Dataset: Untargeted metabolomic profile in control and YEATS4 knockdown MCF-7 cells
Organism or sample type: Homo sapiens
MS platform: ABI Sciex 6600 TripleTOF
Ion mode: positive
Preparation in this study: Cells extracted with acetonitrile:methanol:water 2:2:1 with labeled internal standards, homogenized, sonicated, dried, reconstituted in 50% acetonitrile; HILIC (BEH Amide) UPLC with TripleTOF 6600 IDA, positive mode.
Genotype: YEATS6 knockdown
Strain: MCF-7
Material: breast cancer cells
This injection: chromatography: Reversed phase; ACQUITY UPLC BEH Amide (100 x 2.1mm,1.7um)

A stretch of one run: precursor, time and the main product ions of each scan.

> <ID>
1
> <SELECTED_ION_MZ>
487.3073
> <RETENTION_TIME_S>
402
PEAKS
70.068	36%
86.098	15%
129.106	15%
152.043	10%
226.164	68%
243.052	15%
295.103	15%
343.250	24%
370.227	19%
487.310	100%

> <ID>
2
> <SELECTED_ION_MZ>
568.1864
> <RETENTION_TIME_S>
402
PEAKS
70.068	25%
98.880	50%
177.038	100%
306.087	50%
311.202	50%
421.113	100%
475.120	50%
487.316	75%
550.132	75%
568.183	75%

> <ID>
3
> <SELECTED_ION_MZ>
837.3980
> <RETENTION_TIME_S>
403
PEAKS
42.949	12%
72.074	12%
85.021	12%
170.831	12%
188.144	12%
202.251	12%
299.117	25%
428.063	25%
524.090	37%
837.401	100%

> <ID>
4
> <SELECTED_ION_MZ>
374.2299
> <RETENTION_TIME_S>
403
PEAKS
46.067	3%
68.056	2%
70.067	100%
86.060	6%
114.056	2%
132.066	11%
136.072	3%
185.109	2%
270.120	6%
374.232	12%

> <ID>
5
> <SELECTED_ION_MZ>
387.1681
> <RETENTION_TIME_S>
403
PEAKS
60.082	4%
86.098	7%
125.002	8%
184.081	100%

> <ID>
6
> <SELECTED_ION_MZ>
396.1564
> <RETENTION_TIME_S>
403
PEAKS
92.052	3%
102.058	5%
120.047	100%
130.056	2%
184.081	7%
213.096	2%
214.073	3%
232.077	2%
249.064	2%
259.111	3%

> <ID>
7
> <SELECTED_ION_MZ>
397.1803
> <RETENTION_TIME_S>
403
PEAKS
72.047	6%
81.038	3%
97.033	3%
100.078	100%
120.047	30%
121.052	7%
136.067	7%
214.077	4%
250.105	4%
300.168	9%

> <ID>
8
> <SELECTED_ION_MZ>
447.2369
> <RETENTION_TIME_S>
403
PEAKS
46.055	5%
70.063	11%
71.090	11%
100.077	16%
173.098	11%
247.109	11%
273.126	11%
332.204	22%
360.164	11%
447.233	100%

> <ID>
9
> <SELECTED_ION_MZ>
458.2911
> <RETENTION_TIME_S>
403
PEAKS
72.084	27%
129.109	100%
157.114	41%
197.112	27%
226.130	41%
237.138	27%
325.167	27%
346.044	68%
440.288	41%
441.262	41%

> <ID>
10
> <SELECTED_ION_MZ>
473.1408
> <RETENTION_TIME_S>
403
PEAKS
81.035	2%
184.079	25%
246.037	13%
264.109	30%
344.081	100%

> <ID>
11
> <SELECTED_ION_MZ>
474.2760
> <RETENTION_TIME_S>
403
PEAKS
129.106	19%
184.079	53%
185.082	15%
230.154	9%
246.039	20%
247.045	9%
264.109	41%
265.113	38%
344.073	100%
345.083	87%

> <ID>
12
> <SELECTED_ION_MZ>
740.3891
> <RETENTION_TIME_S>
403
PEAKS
186.077	15%
189.134	15%
204.092	29%
264.109	22%
265.115	22%
286.183	15%
345.086	49%
366.153	100%
375.239	72%
578.331	37%

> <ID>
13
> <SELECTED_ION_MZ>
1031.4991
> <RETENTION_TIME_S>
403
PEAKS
189.126	3%
204.096	5%
292.109	6%
366.155	13%
375.233	20%
489.263	5%
578.324	100%
657.260	24%
740.383	30%
1031.505	55%

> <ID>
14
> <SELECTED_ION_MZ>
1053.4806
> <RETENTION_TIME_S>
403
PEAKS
348.087	6%
366.142	6%
375.233	14%
454.179	6%
578.317	41%
657.263	11%
740.386	14%
762.386	8%
1031.495	40%
1053.471	100%

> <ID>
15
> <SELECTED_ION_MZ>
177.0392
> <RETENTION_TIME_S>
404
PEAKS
50.964	12%
70.067	100%
71.069	96%
74.006	12%
83.064	12%
84.047	12%
85.043	58%
114.077	46%
115.060	23%
134.099	23%

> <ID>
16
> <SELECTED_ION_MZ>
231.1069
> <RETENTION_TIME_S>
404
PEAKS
70.068	100%

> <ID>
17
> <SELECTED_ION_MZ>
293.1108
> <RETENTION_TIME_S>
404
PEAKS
60.047	3%
74.061	5%
86.062	9%
88.042	9%
102.059	4%
104.074	3%
114.059	13%
132.071	100%
160.067	44%

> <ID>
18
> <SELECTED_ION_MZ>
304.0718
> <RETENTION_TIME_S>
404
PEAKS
60.045	6%
83.060	6%
84.050	8%
86.061	8%
114.059	18%
130.052	8%
132.069	100%
156.069	13%
160.064	77%
185.040	9%

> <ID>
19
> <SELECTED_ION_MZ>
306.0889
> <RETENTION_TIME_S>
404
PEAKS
74.061	100%
76.041	28%
84.046	83%
85.045	12%
112.044	15%
130.055	66%
131.047	33%
159.082	19%
177.038	55%
186.028	14%

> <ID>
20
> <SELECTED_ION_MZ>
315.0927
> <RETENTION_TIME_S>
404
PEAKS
70.064	25%
74.061	17%
76.044	17%
84.052	17%
130.048	17%
131.054	17%
159.080	17%
177.042	25%
182.049	41%
315.089	100%

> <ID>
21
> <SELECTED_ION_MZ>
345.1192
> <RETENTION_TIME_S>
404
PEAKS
44.051	8%
70.067	7%
81.035	2%
110.063	3%
112.079	3%
127.089	36%
128.072	3%
156.067	13%
173.098	100%
310.060	3%

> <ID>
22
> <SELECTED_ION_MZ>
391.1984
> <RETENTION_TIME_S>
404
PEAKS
84.086	67%
88.041	35%
129.106	100%
130.092	41%
136.067	52%
147.117	65%
149.026	42%
226.128	29%
262.148	52%
391.197	71%

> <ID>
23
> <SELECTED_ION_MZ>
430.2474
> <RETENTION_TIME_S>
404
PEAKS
84.084	5%
129.106	100%
136.069	4%
186.131	71%
267.153	5%
279.156	9%
297.166	16%
315.182	4%
333.189	6%
391.203	3%

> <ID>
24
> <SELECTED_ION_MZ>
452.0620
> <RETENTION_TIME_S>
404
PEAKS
126.060	3%
129.106	4%
136.066	100%
137.072	3%
186.133	6%
219.020	3%
298.985	4%

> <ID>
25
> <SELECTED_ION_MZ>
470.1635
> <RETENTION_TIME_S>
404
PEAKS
128.072	28%
130.058	28%
136.067	100%
179.059	28%
208.073	67%
238.076	70%
256.092	67%
274.110	35%
279.095	28%
386.113	64%

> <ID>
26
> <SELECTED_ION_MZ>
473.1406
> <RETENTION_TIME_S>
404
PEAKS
81.033	2%
184.079	21%
246.039	10%
264.111	28%
344.081	100%

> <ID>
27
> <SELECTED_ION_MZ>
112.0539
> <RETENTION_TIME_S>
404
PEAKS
40.020	25%
41.041	25%
42.037	25%
43.033	75%
67.029	25%
68.017	50%
69.046	50%
95.027	100%
96.067	50%
112.052	50%

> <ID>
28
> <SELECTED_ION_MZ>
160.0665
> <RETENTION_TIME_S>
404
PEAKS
43.033	14%
50.007	14%
55.055	28%
59.052	28%
68.051	28%
70.064	41%
71.070	28%
86.005	28%
100.078	100%
114.038	55%

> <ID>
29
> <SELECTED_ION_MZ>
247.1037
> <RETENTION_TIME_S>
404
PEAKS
56.051	4%
84.046	14%
112.040	3%
129.104	3%
136.064	100%
148.068	6%
149.075	3%
174.083	3%
190.080	4%
229.094	3%

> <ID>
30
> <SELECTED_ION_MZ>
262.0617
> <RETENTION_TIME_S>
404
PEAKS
60.083	11%
70.067	7%
84.050	11%
86.100	43%
136.064	15%
138.920	11%
166.962	11%
184.971	100%
202.985	19%
262.060	11%

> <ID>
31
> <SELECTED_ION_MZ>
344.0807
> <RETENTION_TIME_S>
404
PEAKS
53.043	10%
57.072	10%
81.033	47%
86.096	20%
98.987	47%
166.068	15%
184.079	100%
184.975	15%
264.118	39%
327.088	20%

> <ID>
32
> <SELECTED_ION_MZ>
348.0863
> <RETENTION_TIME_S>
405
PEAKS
97.031	5%
136.065	100%

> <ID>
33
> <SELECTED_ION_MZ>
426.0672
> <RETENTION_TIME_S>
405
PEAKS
97.030	6%
136.065	100%

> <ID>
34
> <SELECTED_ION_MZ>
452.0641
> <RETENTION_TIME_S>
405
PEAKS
97.030	3%
136.064	100%
137.067	2%
186.081	5%
204.096	2%
249.121	2%
280.127	2%
298.993	6%
354.080	3%
452.067	2%

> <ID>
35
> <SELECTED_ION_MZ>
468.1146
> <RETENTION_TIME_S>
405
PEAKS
97.028	4%
119.013	2%
136.065	100%
158.047	7%
235.000	4%
250.101	5%
348.081	17%
370.062	17%
386.025	2%
408.016	3%

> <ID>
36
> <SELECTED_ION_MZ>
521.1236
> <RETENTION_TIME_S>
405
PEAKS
130.055	9%
136.067	11%
170.033	9%
177.042	9%
243.052	36%
245.070	56%
259.052	12%
277.063	100%
343.057	11%
418.087	12%

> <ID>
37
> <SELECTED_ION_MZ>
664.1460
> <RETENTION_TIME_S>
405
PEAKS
136.067	20%
138.058	12%
144.072	8%
168.070	28%
186.079	20%
204.090	100%
232.092	12%
428.051	63%
524.080	50%
542.101	16%

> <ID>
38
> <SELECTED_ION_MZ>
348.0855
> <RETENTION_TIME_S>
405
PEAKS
97.033	4%
136.067	100%

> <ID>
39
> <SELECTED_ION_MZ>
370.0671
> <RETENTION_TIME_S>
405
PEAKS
97.033	3%
136.067	100%

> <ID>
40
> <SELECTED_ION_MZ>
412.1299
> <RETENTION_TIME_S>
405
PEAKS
86.099	13%
104.109	100%
125.003	7%
130.053	7%
184.079	18%
216.097	16%
234.111	7%
258.127	14%
394.127	9%
412.128	7%

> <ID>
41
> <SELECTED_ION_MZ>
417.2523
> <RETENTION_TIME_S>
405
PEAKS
86.099	13%
91.862	13%
93.952	13%
100.042	13%
104.112	27%
116.071	27%
130.087	27%
136.069	27%
412.122	27%
417.248	100%

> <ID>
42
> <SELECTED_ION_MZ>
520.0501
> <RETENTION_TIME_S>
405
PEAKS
40.984	20%
74.934	20%
87.984	20%
91.024	20%
97.033	20%
136.065	100%
195.093	20%
254.974	40%
408.053	80%
417.260	40%

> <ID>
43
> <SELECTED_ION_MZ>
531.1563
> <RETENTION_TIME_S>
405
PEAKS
72.081	3%
86.100	3%
87.050	3%
97.031	3%
125.005	5%
136.067	8%
137.071	3%
138.050	3%
184.081	100%
243.054	5%

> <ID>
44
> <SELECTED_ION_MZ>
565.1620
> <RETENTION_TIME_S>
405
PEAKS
177.038	18%
211.029	19%
231.053	14%
258.062	23%
260.077	25%
333.083	13%
361.074	33%
436.113	100%
490.124	78%
565.165	28%

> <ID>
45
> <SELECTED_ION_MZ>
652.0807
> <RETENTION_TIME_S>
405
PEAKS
200.938	4%
204.086	4%
249.059	4%
296.972	5%
328.022	5%
346.036	5%
347.041	5%
427.013	100%
448.991	85%
652.078	23%

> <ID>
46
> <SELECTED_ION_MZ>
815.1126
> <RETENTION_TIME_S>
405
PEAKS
150.926	12%
159.872	12%
167.004	12%
175.841	12%
348.097	25%
349.094	25%
370.068	100%
448.985	49%
540.205	25%
717.149	61%

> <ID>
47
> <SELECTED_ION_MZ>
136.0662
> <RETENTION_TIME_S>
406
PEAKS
40.021	2%
65.015	5%
67.031	9%
77.013	2%
91.059	2%
92.025	29%
94.045	14%
109.051	5%
119.040	100%
136.066	42%

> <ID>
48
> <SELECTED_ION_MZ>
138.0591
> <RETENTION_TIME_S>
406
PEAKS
41.039	23%
42.035	10%
43.018	10%
67.043	10%
68.051	22%
69.033	17%
78.034	6%
82.068	5%
96.048	100%
136.062	3%

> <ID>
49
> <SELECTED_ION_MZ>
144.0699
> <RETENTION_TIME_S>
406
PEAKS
41.042	26%
44.014	39%
53.042	39%
55.018	39%
68.053	26%
69.034	66%
70.030	100%
71.012	26%
83.016	39%
96.048	52%

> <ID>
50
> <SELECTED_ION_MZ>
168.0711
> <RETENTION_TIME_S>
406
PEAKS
41.042	3%
43.019	9%
53.042	3%
68.053	4%
69.039	3%
81.034	7%
95.066	4%
96.045	100%
97.029	3%
138.058	10%

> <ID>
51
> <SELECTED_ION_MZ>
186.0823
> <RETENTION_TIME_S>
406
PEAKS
69.034	19%
81.034	20%
84.045	23%
96.047	100%
97.031	25%
98.063	32%
109.030	18%
126.057	38%
138.058	88%
144.070	31%

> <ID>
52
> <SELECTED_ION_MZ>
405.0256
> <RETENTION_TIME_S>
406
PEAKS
84.045	4%
97.030	100%
113.036	4%

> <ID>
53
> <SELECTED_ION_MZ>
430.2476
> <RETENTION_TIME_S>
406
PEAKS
84.081	7%
97.030	30%
116.071	5%
129.105	100%
173.094	5%
186.128	68%
267.156	8%
279.149	9%
297.166	19%
333.187	5%

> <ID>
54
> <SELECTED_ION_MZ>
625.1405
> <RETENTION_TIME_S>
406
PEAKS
97.031	8%
138.058	9%
144.072	2%
168.070	10%
186.081	20%
204.095	100%
405.027	13%

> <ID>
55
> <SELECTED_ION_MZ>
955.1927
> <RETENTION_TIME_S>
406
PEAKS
348.087	100%
427.011	5%
551.168	4%
752.108	3%

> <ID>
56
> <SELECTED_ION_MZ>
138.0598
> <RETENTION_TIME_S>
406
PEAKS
41.041	20%
42.035	10%
43.019	6%
67.044	5%
68.051	24%
69.035	24%
78.036	7%
80.055	3%
82.070	8%
96.047	100%

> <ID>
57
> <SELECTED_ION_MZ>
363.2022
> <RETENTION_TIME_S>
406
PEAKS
60.045	44%
84.081	64%
96.048	21%
129.106	100%
130.087	49%
147.116	49%
216.145	22%
234.152	59%
268.137	20%
363.206	24%

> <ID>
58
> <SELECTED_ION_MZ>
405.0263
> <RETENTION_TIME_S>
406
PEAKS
97.031	100%
113.039	4%
227.080	3%

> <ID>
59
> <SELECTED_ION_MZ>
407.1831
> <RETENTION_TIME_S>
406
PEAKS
84.046	6%
96.048	2%
97.030	3%
98.063	4%
126.059	46%
138.060	100%
144.072	16%
168.070	27%
186.083	23%
204.095	32%

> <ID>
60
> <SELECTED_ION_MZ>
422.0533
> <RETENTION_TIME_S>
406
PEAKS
97.031	100%
227.074	2%
